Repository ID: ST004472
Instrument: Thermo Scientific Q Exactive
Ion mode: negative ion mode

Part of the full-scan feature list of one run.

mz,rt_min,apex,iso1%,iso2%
101.061,2.95,6.8e5,-,-
145.048,2.95,6.5e5,-,-
439.283,2.95,4.4e5,27,-
305.175,2.95,1.8e5,-,-
343.177,2.95,1.6e5,-,-
277.015,2.95,1.5e5,-,-
365.015,2.95,1.3e5,-,-
549.212,2.95,1.3e5,-,-
146.024,2.96,5.2e5,-,-
166.062,2.96,2.4e5,-,-
309.207,2.96,2.2e5,-,-
194.057,2.96,2.2e5,-,-
99.045,2.96,2.1e5,-,-
339.145,2.96,1.6e5,-,-
228.044,2.96,1.4e5,-,-
130.066,2.96,1.3e5,-,-
300.025,2.96,2.5e5,-,-
354.134,2.96,2.2e5,-,-
449.174,2.96,1.9e5,44,-
511.704,2.96,1.7e5,-,-
341.197,2.96,1.7e5,-,-
81.046,2.96,1.3e5,-,-
242.176,2.97,9.9e5,13,-
353.013,2.97,5.3e5,-,-
225.007,2.97,2.9e5,-,-
299.186,2.97,2.5e5,-,-
355.010,2.97,2.2e5,-,-
200.050,2.97,2.1e5,-,-
301.023,2.97,1.9e5,-,-
277.144,2.97,1.8e5,-,-
504.242,2.97,1.5e5,-,-
629.328,2.97,1.5e5,-,-
240.124,2.97,1.2e5,-,-
331.142,2.97,6.1e5,27,-
87.045,2.97,5.9e5,-,-
412.217,2.97,5.1e5,33,-
342.134,2.97,2.0e5,-,-
605.366,2.97,1.9e5,-,-
146.061,2.97,1.4e5,-,-
441.280,2.97,1.4e5,-,-
595.288,2.98,9.0e5,31,-
556.352,2.98,8.5e5,13,-
585.360,2.98,7.9e5,-,-
557.326,2.98,6.9e5,-,-
618.341,2.98,6.5e5,-,-
598.372,2.98,6.3e5,30,-
257.176,2.98,5.5e5,24,-
451.214,2.98,5.1e5,24,-
408.185,2.98,4.3e5,-,-
384.185,2.98,3.1e5,-,-
531.283,2.98,3.0e5,-,-
537.664,2.98,2.8e5,-,-
454.284,2.98,1.8e5,-,-
622.306,2.98,1.7e5,-,-
529.312,2.98,1.7e5,-,-
400.180,2.98,1.6e5,-,-
933.533,2.98,1.5e5,-,-
271.191,2.98,1.4e5,-,-
502.283,2.98,1.4e5,-,-
460.270,2.98,1.4e5,-,-
525.158,2.98,1.4e5,-,-
251.129,2.98,1.3e5,-,-
383.207,2.98,1.2e5,-,-
476.278,2.98,1.0e6,30,-
568.362,2.98,6.5e5,31,-
361.182,2.98,4.2e5,-,-
319.176,2.98,3.1e5,-,-
367.212,2.98,3.0e5,-,-
540.330,2.98,2.7e5,-,-
662.279,2.98,2.5e5,-,-
597.304,2.98,2.3e5,-,-
634.317,2.98,2.1e5,-,-
283.191,2.98,1.9e5,-,-
608.300,2.98,1.6e5,-,-
190.051,2.98,1.6e5,-,-
295.155,2.98,1.6e5,-,-
273.171,2.98,1.5e5,-,-
652.383,2.98,1.5e5,-,-
606.378,2.98,1.5e5,-,-
642.339,2.98,1.4e5,-,-
231.123,2.98,1.4e5,-,-
291.124,2.98,1.3e5,-,-
478.294,2.99,6.9e5,27,-
437.267,2.99,4.1e5,-,-
174.056,2.99,3.8e5,-,-
620.335,2.99,3.2e5,-,-
286.210,2.99,2.2e5,-,-
426.196,2.99,2.1e5,-,-
428.211,2.99,1.9e5,-,-
171.056,2.99,1.2e5,-,-
427.169,2.99,1.0e6,28,31
462.286,2.99,8.5e5,27,-
71.013,2.99,8.3e5,-,-
580.324,2.99,8.1e5,38,-
317.161,2.99,7.8e5,17,-
204.066,2.99,7.4e5,-,-
632.300,2.99,7.2e5,35,-
643.288,2.99,6.4e5,42,-
305.160,2.99,6.0e5,19,-
570.341,2.99,5.9e5,29,-
568.268,2.99,5.3e5,35,-
628.325,2.99,4.8e5,-,-
528.309,2.99,4.4e5,-,-
167.061,2.99,3.3e5,-,-
181.077,2.99,3.2e5,-,-
504.310,2.99,3.0e5,-,-
594.341,2.99,2.9e5,-,-
435.251,2.99,2.9e5,-,-
841.579,2.99,2.7e5,-,-
605.302,2.99,2.7e5,-,-
496.267,2.99,2.3e5,-,-
697.356,2.99,2.3e5,-,-
586.364,2.99,2.1e5,-,-
552.330,2.99,2.1e5,-,-
680.414,2.99,1.8e5,-,-
596.392,2.99,1.8e5,-,-
474.147,2.99,1.7e5,-,-
143.071,2.99,1.7e5,-,-
369.228,2.99,1.7e5,-,-
630.339,2.99,1.7e5,-,-
526.166,2.99,1.6e5,-,-
708.445,2.99,1.6e5,-,-
949.528,2.99,1.4e5,61,-
403.234,2.99,1.4e5,-,-
582.828,2.99,1.3e5,-,-
661.275,3.00,7.9e5,-,-
508.341,3.00,6.4e5,31,-
409.236,3.00,5.0e5,23,-
331.176,3.00,4.7e5,-,-
315.145,3.00,4.0e5,-,-
544.317,3.00,3.6e5,35,36
571.288,3.00,3.3e5,-,-
544.269,3.00,3.0e5,-,-
645.304,3.00,2.6e5,-,-
663.291,3.00,2.4e5,-,-
158.082,3.00,2.1e5,-,-
466.293,3.00,2.0e5,-,-
285.126,3.00,1.8e5,-,-
485.092,3.00,1.5e5,-,-
315.181,3.00,1.4e5,-,-
96.977,3.00,1.3e5,-,-
440.163,3.00,1.3e5,-,-
588.330,3.00,1.3e5,-,-
656.370,3.00,1.3e5,-,-
172.098,3.00,5.2e5,-,-
178.051,3.00,3.7e5,-,-
433.235,3.00,3.7e5,-,-
231.077,3.00,2.0e5,-,-
319.026,3.00,1.6e5,-,-
581.302,3.01,9.6e5,-,-
457.236,3.01,3.0e5,-,-
524.657,3.01,2.2e5,-,-
606.336,3.01,1.7e5,-,-
606.285,3.01,1.3e5,-,-
498.263,3.01,4.8e5,27,-
307.112,3.01,4.2e5,-,-
98.025,3.01,3.1e5,-,-
525.664,3.01,2.6e5,-,-
149.001,3.01,1.6e5,-,-
277.129,3.01,1.5e5,-,-
494.325,3.01,1.3e5,-,-
291.145,3.01,1.2e5,-,-
604.299,3.02,5.5e5,-,-
864.575,3.02,3.2e5,53,-
241.073,3.02,1.8e5,-,-
132.868,3.02,1.7e5,-,-
296.029,3.02,1.7e5,-,-
239.032,3.02,1.6e5,-,-
103.040,3.02,1.5e5,-,-
506.325,3.02,1.3e5,-,-
840.531,3.02,3.0e5,58,-
576.286,3.02,2.0e5,-,-
818.527,3.02,1.6e5,-,-
684.402,3.02,1.5e5,-,-
572.348,3.02,1.4e5,-,-
309.101,3.02,1.4e5,-,-
260.044,3.03,2.9e5,-,-
398.104,3.03,2.6e5,-,-
294.032,3.04,3.9e5,-,-
345.087,3.04,3.4e5,-,-
792.532,3.04,1.9e5,-,-
99.009,3.04,1.7e5,-,-
242.103,3.04,1.6e5,-,-
341.013,3.04,1.2e5,-,-
208.065,3.05,9.8e5,-,-
515.102,3.05,5.0e5,24,-
273.066,3.05,4.3e5,-,-
303.146,3.05,3.3e5,-,-
309.043,3.05,2.2e5,-,-
338.012,3.05,2.0e5,-,-
286.050,3.05,1.8e5,-,-
123.902,3.05,1.2e5,-,-
218.103,3.06,2.7e5,-,-
300.067,3.07,1.8e5,-,-
304.107,3.07,1.3e5,-,-
180.078,3.08,3.8e5,-,-
518.101,3.08,3.6e5,25,-
135.895,3.08,3.6e5,-,-
133.014,3.08,1.3e5,-,-
202.036,3.09,7.5e5,9,-
105.989,3.09,2.4e5,-,-
371.104,3.09,2.1e5,-,-
225.051,3.09,2.0e5,-,-
166.018,3.09,1.9e5,-,-
274.050,3.09,1.6e5,-,-
132.900,3.10,1.6e5,-,-
227.067,3.11,1.7e5,-,-
136.891,3.11,9.0e5,-,-
261.055,3.11,6.0e5,15,-
305.056,3.11,4.5e5,-,-
134.047,3.11,4.2e5,-,-
272.035,3.11,3.0e5,-,-
259.039,3.11,1.9e5,-,-
154.014,3.11,1.6e5,-,-
175.001,3.12,3.1e5,-,-
221.030,3.12,1.9e5,-,-
130.957,3.12,1.7e5,-,-
82.954,3.12,1.5e5,-,-
226.083,3.12,1.5e5,-,-
276.978,3.13,2.8e5,-,-
341.032,3.13,2.7e5,-,-
116.072,3.13,2.6e5,-,-
220.971,3.13,2.1e5,-,-
278.975,3.13,1.2e5,-,-
98.967,3.14,5.6e5,-,-
130.087,3.14,5.2e5,-,-
95.952,3.14,1.9e5,-,-
166.983,3.14,1.3e5,-,-
173.004,3.14,8.4e5,-,-
210.931,3.14,6.2e5,-,-
196.994,3.14,2.4e5,-,-
216.051,3.15,8.3e5,-,-
330.919,3.15,1.9e5,-,-
111.020,3.15,1.2e5,-,-
141.017,3.16,7.2e5,-,-
256.040,3.16,3.8e5,-,-
251.980,3.16,1.3e5,-,-
300.968,3.16,1.4e5,-,-
312.908,3.17,2.0e5,-,-
214.988,3.17,1.7e5,-,-
172.958,3.17,1.6e5,-,-
110.958,3.18,1.4e5,-,-
96.922,3.19,2.3e5,-,-
250.001,3.20,2.0e5,-,-
209.934,3.20,1.6e5,-,-
252.978,3.21,5.1e5,-,-
295.025,3.21,2.8e5,-,-
99.007,3.21,1.5e5,-,-
293.028,3.23,7.4e5,-,-
225.026,3.24,1.4e5,-,-
108.996,3.36,3.0e5,-,-
865.578,3.36,1.8e5,59,-
866.552,3.36,1.6e5,63,-
843.559,3.36,1.6e5,-,-
840.575,3.37,6.6e5,-,-
216.981,3.38,4.4e5,8,-
864.574,3.38,3.4e5,-,-
842.552,3.38,2.9e5,-,-
816.575,3.38,2.6e5,52,-
841.578,3.38,3.4e5,-,-
841.534,3.38,1.7e5,-,-
844.564,3.38,1.2e5,-,-
192.066,3.42,2.9e5,-,-
792.531,3.42,2.4e5,48,41
816.530,3.42,5.3e5,49,-
530.279,3.43,1.3e5,29,-
208.065,3.45,6.2e5,-,-
178.051,3.45,1.5e5,-,-
500.278,3.46,1.4e5,32,-
276.978,3.47,2.7e5,-,-
233.002,3.48,2.2e5,-,-
226.996,3.48,1.9e5,-,-
204.043,3.48,1.7e5,-,-
108.902,3.48,1.2e5,-,-
130.996,3.48,2.0e5,-,-
241.073,3.51,4.0e5,-,-
95.025,3.54,6.1e5,-,-
578.301,3.54,1.5e5,-,-
86.025,3.64,2.2e5,-,-
128.999,3.66,2.9e5,-,-
153.981,3.69,2.2e5,-,-
293.630,3.71,1.4e5,-,-
292.622,3.72,2.2e5,-,-
279.614,3.77,8.5e5,-,-
286.622,3.77,2.1e5,33,-
138.875,3.78,1.6e5,-,-
280.116,3.81,2.7e5,-,-
278.606,3.81,1.3e5,-,-
136.877,3.82,1.5e5,-,-
280.622,3.91,3.8e5,-,-
130.066,3.92,2.4e5,11,-
248.080,3.93,3.1e5,-,-
186.103,3.95,6.4e5,-,-
135.971,3.96,3.3e5,-,-
140.919,3.98,1.8e5,-,-
227.201,3.99,3.6e5,-,-
116.893,3.99,1.4e5,-,-
145.048,4.00,1.6e5,-,-
142.917,4.00,1.7e5,-,-
114.895,4.00,1.6e5,-,-
447.134,4.02,2.2e5,-,-
119.976,4.02,1.9e5,-,-
195.139,4.03,1.2e5,-,-
221.104,4.03,1.3e5,-,-
208.986,4.04,3.5e5,-,-
329.152,4.05,7.9e5,19,33
83.025,4.05,4.0e5,-,-
210.983,4.05,1.2e5,-,-
236.105,4.05,3.0e5,12,-
253.123,4.06,1.4e5,19,-
112.985,4.06,1.3e5,-,-
221.154,4.06,2.1e5,-,-
199.170,4.08,5.5e5,13,-
295.609,4.08,4.2e5,-,-
268.930,4.09,2.6e5,-,-
270.928,4.10,2.5e5,9,-
296.111,4.10,1.5e5,-,-
223.996,4.10,5.1e5,8,33
531.299,4.11,1.7e5,41,-
185.154,4.11,1.4e5,-,-
190.007,4.12,1.6e5,-,-
161.009,4.13,8.9e5,-,-
160.033,4.13,3.2e5,-,-
83.014,4.14,2.8e5,-,-
264.008,4.14,2.3e5,11,-
127.003,4.15,3.5e5,-,-
190.014,4.16,3.1e5,-,-
160.040,4.17,1.2e5,-,-
172.040,4.18,4.3e5,-,-
287.612,4.18,2.2e5,-,-
155.108,4.20,3.7e5,-,-
106.041,4.20,1.5e5,-,-
288.620,4.20,1.2e5,-,-
101.024,4.21,9.9e5,6,-
153.092,4.21,1.3e5,-,-
183.066,4.21,3.8e5,11,-
179.035,4.22,4.8e5,14,-
107.050,4.22,1.8e5,-,-
333.091,4.23,3.1e5,-,-
417.231,4.23,2.2e5,24,-
148.040,4.24,5.1e5,10,-
177.040,4.24,3.3e5,-,-
192.049,4.24,2.0e5,-,-
246.992,4.24,1.7e5,-,-
233.002,4.24,1.5e5,-,-
202.091,4.25,1.4e5,-,-
498.289,4.25,1.4e5,-,-
531.272,4.25,1.3e5,36,-
135.045,4.25,4.2e5,11,-
200.050,4.25,1.2e5,-,-
149.060,4.26,1.2e5,-,-
507.272,4.27,3.0e5,33,-
116.004,4.29,4.1e5,-,-
381.192,4.29,1.7e5,25,-
512.268,4.29,1.0e6,31,-
265.075,4.29,7.9e5,9,4
129.092,4.29,5.8e5,8,-
267.090,4.29,5.0e5,-,-
358.296,4.29,1.4e5,-,-
171.102,4.29,1.4e5,-,-
255.052,4.30,2.7e5,14,-
215.015,4.30,2.3e5,-,-
334.252,4.31,2.5e5,20,36
144.035,4.31,1.6e5,-,-
115.076,4.31,1.0e6,6,-
762.507,4.31,1.9e5,54,-
738.507,4.31,1.5e5,46,-
261.034,4.32,1.3e5,-,-
840.531,4.33,8.0e5,49,30
864.531,4.33,2.0e5,47,-
426.185,4.33,1.6e5,25,32
844.565,4.35,2.6e5,-,-
865.578,4.35,2.3e5,57,29
868.606,4.35,1.5e5,53,-
864.575,4.36,4.1e5,-,-
842.548,4.37,2.4e5,57,-
814.515,4.37,1.6e5,57,-
845.568,4.37,1.3e5,-,-
202.035,4.37,1.3e5,-,-
840.575,4.38,7.4e5,52,-
96.045,4.39,2.1e5,-,-
140.035,4.39,4.3e5,8,-
313.099,4.40,1.7e5,-,-
184.025,4.41,2.6e5,-,-
792.531,4.42,5.2e5,43,38
816.574,4.42,2.9e5,-,-
83.036,4.45,1.4e5,-,-
817.578,4.46,1.2e5,-,-
121.040,4.47,5.2e5,-,-
276.978,4.55,1.9e5,-,-
330.919,4.60,2.0e5,29,-
250.981,4.63,1.7e5,-,-
118.001,4.66,2.9e5,-,-
208.934,4.66,3.0e5,-,-
255.985,4.67,1.7e5,-,-
219.175,4.76,3.5e5,-,-
105.989,4.77,1.7e5,-,-
171.004,4.82,2.0e5,-,-
224.007,4.90,3.0e5,-,-
226.004,4.91,1.5e5,-,-
